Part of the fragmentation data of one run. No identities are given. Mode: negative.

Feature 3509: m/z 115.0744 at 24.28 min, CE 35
Very strong, over 50%: [71.0121, 115.0744]
Medium, 5 to 20%: [59.0121, 68.9940, 71.0484]

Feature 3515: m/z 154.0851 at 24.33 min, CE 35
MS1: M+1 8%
Very strong, over 50%: [154.0850]
Medium, 5 to 20%: [51.2207, 67.0578, 80.8451, 85.4177, 91.1394, 91.2423, 92.1092]

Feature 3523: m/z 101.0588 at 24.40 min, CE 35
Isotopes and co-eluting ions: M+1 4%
Very strong, over 50%: [56.9941, 101.0588]
Strong, 20 to 50%: [60.9914]
Weak, up to 5%: [99.0406]

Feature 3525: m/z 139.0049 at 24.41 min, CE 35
Very strong, over 50%: [78.9571, 113.9332]
Medium, 5 to 20%: [62.2799, 73.0278]

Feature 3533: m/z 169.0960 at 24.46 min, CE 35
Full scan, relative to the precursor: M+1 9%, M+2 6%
Very strong, over 50%: [169.0960]
Medium, 5 to 20%: [71.0119]
Weak, up to 5%: [125.0953, 142.1218]

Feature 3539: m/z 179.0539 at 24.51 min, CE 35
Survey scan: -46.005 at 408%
Very strong, over 50%: [83.0482, 87.0070, 117.0178, 161.0431, 179.0541]
Strong, 20 to 50%: [55.9596, 77.0441]

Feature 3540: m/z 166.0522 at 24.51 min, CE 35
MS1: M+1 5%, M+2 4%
Very strong, over 50%: [166.0521]
Strong, 20 to 50%: [79.9555]
Medium, 5 to 20%: [68.9940]
Weak, up to 5%: [80.9633]

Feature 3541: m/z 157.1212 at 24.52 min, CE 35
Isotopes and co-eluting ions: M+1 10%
Very strong, over 50%: [157.1214]
Medium, 5 to 20%: [113.0589]
Weak, up to 5%: [64.3243, 74.4522, 94.6052, 99.3812, 112.5138, 117.2356, 131.1998]

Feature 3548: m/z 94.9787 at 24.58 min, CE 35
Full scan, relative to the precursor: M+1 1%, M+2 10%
Very strong, over 50%: [76.9681, 94.9786]

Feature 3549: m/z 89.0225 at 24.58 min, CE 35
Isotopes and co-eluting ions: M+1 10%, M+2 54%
Very strong, over 50%: [89.0225]
Weak, up to 5%: [51.0003, 55.0150, 55.9391, 73.0098]

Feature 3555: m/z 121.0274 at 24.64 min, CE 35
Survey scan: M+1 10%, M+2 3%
Very strong, over 50%: [121.0274]
Strong, 20 to 50%: [94.9910]
Medium, 5 to 20%: [79.9553, 93.0327]

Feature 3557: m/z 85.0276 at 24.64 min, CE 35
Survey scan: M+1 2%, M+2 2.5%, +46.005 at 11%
Very strong, over 50%: [85.0276]
Medium, 5 to 20%: [53.4085, 61.6284, 74.2209]

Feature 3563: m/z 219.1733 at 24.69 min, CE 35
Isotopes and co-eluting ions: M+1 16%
Very strong, over 50%: [219.1734]
Weak, up to 5%: [219.0929, 219.1125, 219.2659]

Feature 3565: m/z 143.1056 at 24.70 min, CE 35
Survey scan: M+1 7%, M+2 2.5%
Very strong, over 50%: [143.1055]
Medium, 5 to 20%: [78.9983, 99.0431]
Weak, up to 5%: [51.0170, 99.0796, 101.8776]

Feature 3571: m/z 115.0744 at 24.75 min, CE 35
Very strong, over 50%: [71.0120, 115.0744]
Medium, 5 to 20%: [59.0121, 62.0500, 68.9937, 71.0484]

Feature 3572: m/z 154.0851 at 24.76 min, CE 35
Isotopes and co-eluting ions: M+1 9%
Very strong, over 50%: [154.0852]
Medium, 5 to 20%: [50.4094, 91.2405, 127.0746]
Weak, up to 5%: [56.5388, 58.3050]

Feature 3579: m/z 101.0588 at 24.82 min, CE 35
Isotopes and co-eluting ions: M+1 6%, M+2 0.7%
Very strong, over 50%: [56.9941, 101.0588]
Strong, 20 to 50%: [60.9914]
Weak, up to 5%: [99.0407]

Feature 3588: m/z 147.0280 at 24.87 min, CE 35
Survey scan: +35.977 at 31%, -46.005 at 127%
Very strong, over 50%: [147.0269]
Strong, 20 to 50%: [59.0120, 59.0537, 68.9938, 84.0812, 95.0958]

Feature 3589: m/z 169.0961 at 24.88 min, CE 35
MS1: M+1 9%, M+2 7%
Very strong, over 50%: [169.0961]
Medium, 5 to 20%: [71.0119]
Weak, up to 5%: [60.9809, 82.0276, 92.0464, 100.8733, 125.0951, 140.0695, 142.1208]

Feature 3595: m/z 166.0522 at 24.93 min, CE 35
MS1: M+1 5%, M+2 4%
Very strong, over 50%: [166.0521]
Strong, 20 to 50%: [79.9554]
Medium, 5 to 20%: [68.9939]
Weak, up to 5%: [80.9633]

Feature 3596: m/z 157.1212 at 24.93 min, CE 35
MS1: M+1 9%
Very strong, over 50%: [157.1213]
Medium, 5 to 20%: [113.0587]

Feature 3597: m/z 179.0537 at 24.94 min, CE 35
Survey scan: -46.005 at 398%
Very strong, over 50%: [87.0069, 161.0429, 179.0540]
Strong, 20 to 50%: [78.0891, 81.0321, 95.1335, 107.0044, 123.1400, 127.8800]

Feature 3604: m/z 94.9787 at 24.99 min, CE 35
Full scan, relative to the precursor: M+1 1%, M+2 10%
Very strong, over 50%: [76.9682, 94.9786]

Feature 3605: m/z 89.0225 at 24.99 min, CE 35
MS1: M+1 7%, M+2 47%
Very strong, over 50%: [89.0225]
Medium, 5 to 20%: [73.0098]
Weak, up to 5%: [59.0120, 72.9913]

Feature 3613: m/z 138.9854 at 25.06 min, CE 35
Very strong, over 50%: [78.9573, 113.9330]
Strong, 20 to 50%: [73.0276]
Medium, 5 to 20%: [106.0521]

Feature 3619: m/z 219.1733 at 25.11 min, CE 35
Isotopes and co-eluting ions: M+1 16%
Very strong, over 50%: [219.1734]
Weak, up to 5%: [219.0759, 219.1133, 219.2190, 219.2597]

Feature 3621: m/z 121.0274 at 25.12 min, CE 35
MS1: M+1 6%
Very strong, over 50%: [121.0273]
Strong, 20 to 50%: [94.9911]
Medium, 5 to 20%: [79.9554, 93.0327]

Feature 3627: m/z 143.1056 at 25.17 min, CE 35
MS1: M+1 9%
Very strong, over 50%: [143.1055]
Medium, 5 to 20%: [78.9980, 99.0432]
Weak, up to 5%: [63.0036, 95.9121, 102.0431]

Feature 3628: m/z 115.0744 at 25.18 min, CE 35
Very strong, over 50%: [71.0120, 115.0744]
Medium, 5 to 20%: [59.0121, 68.9938, 71.0483, 72.0150, 97.0272, 100.8537]
Weak, up to 5%: [70.9560]

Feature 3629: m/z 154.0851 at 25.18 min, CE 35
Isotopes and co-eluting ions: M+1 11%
Very strong, over 50%: [154.0851]
Medium, 5 to 20%: [80.9513, 110.0585, 127.0233, 127.0747]

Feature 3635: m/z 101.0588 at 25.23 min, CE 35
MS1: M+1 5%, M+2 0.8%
Very strong, over 50%: [56.9941, 101.0588]
Strong, 20 to 50%: [60.9914]
Weak, up to 5%: [99.0408]

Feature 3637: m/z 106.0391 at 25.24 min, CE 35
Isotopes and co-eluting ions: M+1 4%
Very strong, over 50%: [59.3580, 61.7584, 66.9243, 74.3247, 103.1782, 106.0389]

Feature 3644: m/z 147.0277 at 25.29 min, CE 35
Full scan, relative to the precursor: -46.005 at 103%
Very strong, over 50%: [70.4956, 78.2670, 78.4232, 91.2429, 101.1836, 102.5260, 139.3375, 139.8387, 147.0273]

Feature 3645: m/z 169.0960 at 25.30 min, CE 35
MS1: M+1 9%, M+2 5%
Very strong, over 50%: [169.0960]
Medium, 5 to 20%: [71.0119, 125.0948]
Weak, up to 5%: [82.0281, 128.0908]

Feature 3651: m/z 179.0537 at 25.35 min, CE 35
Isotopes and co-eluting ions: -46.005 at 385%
Very strong, over 50%: [87.0070, 161.0438]
Strong, 20 to 50%: [56.0161, 78.9524, 95.8593, 122.8580]

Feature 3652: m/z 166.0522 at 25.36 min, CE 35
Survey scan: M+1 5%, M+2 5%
Very strong, over 50%: [166.0521]
Strong, 20 to 50%: [79.9555]
Medium, 5 to 20%: [68.9940]
Weak, up to 5%: [80.9633]

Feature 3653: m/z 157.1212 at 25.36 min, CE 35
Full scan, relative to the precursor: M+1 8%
Very strong, over 50%: [157.1213]
Medium, 5 to 20%: [113.0585]
Weak, up to 5%: [82.0799, 86.8678, 90.9693, 118.8624]

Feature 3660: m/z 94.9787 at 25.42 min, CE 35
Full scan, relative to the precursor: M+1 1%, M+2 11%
Very strong, over 50%: [76.9681, 94.9786]

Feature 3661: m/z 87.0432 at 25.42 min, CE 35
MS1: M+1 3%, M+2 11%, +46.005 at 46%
Very strong, over 50%: [87.0432]
Weak, up to 5%: [62.5878, 73.2726]

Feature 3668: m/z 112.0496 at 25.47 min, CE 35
Very strong, over 50%: [112.0497]
Strong, 20 to 50%: [68.9940]
Weak, up to 5%: [63.9075, 105.9407]

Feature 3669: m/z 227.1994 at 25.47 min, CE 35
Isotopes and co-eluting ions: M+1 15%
Very strong, over 50%: [227.1996]
Weak, up to 5%: [53.9234, 56.9952, 62.0236]

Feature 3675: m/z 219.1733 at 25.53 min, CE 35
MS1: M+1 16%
Very strong, over 50%: [219.1734]
Weak, up to 5%: [219.0941, 219.1133, 219.2106, 219.2168, 219.2649]

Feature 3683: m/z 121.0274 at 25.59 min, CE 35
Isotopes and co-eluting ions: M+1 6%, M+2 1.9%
Very strong, over 50%: [121.0274]
Medium, 5 to 20%: [93.0326, 94.9909]

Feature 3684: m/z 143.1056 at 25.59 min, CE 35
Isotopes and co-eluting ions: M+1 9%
Very strong, over 50%: [143.1055]
Medium, 5 to 20%: [99.0433]
Weak, up to 5%: [62.9130, 78.9984, 104.9522, 115.0381]

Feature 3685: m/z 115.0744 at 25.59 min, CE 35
Very strong, over 50%: [71.0121, 115.0745]
Medium, 5 to 20%: [59.0124, 68.9941, 71.0486]
Weak, up to 5%: [71.9048]

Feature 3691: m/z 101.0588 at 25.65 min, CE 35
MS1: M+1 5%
Very strong, over 50%: [56.9941, 101.0587]
Strong, 20 to 50%: [60.9913]
Weak, up to 5%: [61.9866, 99.0407]

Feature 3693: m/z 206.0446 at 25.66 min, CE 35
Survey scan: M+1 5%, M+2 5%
Very strong, over 50%: [166.0521]
Medium, 5 to 20%: [79.9550]

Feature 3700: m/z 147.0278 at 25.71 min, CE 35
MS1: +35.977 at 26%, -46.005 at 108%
Very strong, over 50%: [147.0269]
Strong, 20 to 50%: [65.0379, 73.0375, 76.9594]

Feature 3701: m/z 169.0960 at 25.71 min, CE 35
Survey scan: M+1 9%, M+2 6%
Very strong, over 50%: [169.0959]
Medium, 5 to 20%: [71.0120, 125.0948]
Weak, up to 5%: [60.0075, 140.0695, 142.1220]

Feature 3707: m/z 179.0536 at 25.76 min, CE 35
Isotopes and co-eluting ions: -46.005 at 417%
Very strong, over 50%: [83.0486, 87.0076, 161.0439, 179.0556]
Strong, 20 to 50%: [56.0806]

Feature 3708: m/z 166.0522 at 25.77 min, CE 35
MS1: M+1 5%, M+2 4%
Very strong, over 50%: [166.0521]
Strong, 20 to 50%: [79.9554]
Medium, 5 to 20%: [68.9939]
Weak, up to 5%: [80.9633, 122.9655]

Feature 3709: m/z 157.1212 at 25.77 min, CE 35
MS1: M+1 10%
Very strong, over 50%: [157.1213]
Medium, 5 to 20%: [113.0589]
Weak, up to 5%: [90.9691, 150.0420]

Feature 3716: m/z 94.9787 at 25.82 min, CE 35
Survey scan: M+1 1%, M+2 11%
Very strong, over 50%: [76.9681, 94.9786]

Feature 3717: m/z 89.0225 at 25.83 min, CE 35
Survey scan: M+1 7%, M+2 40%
Very strong, over 50%: [89.0225]
Medium, 5 to 20%: [71.0121, 73.0097]
Weak, up to 5%: [59.0121]

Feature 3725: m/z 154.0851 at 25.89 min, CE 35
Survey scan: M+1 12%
Very strong, over 50%: [154.0853]
Medium, 5 to 20%: [79.9561, 82.0279, 110.0595, 127.0242]

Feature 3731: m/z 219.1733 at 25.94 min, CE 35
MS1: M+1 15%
Very strong, over 50%: [219.1734]
Weak, up to 5%: [219.1127, 219.2629]

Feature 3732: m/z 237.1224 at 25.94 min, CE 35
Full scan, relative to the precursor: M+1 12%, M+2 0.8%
Very strong, over 50%: [237.1224]
Strong, 20 to 50%: [166.0523]
Medium, 5 to 20%: [193.1324]

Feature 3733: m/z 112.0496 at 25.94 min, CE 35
Very strong, over 50%: [112.0496]
Strong, 20 to 50%: [68.9939]
Weak, up to 5%: [54.5154, 59.6453, 63.7639, 78.6013, 79.4883, 82.4211, 104.7578, 106.4740]

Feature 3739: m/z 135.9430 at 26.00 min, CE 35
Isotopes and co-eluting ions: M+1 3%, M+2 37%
Very strong, over 50%: [109.9400, 135.9429]

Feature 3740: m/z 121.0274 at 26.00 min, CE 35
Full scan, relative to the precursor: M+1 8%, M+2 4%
Very strong, over 50%: [121.0275]
Medium, 5 to 20%: [58.9173, 75.0228, 79.9553, 83.0105, 93.0328, 94.9912]

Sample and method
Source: Mus musculus
MS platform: Thermo Q Exactive Orbitrap
Health: normal pregnancy (euglycemic)
Time: embryonic day 18
Treatment: 13C-glucose infusion of dam for 3 hours
Genotype: wild type dam
Material: fetal brain
Study: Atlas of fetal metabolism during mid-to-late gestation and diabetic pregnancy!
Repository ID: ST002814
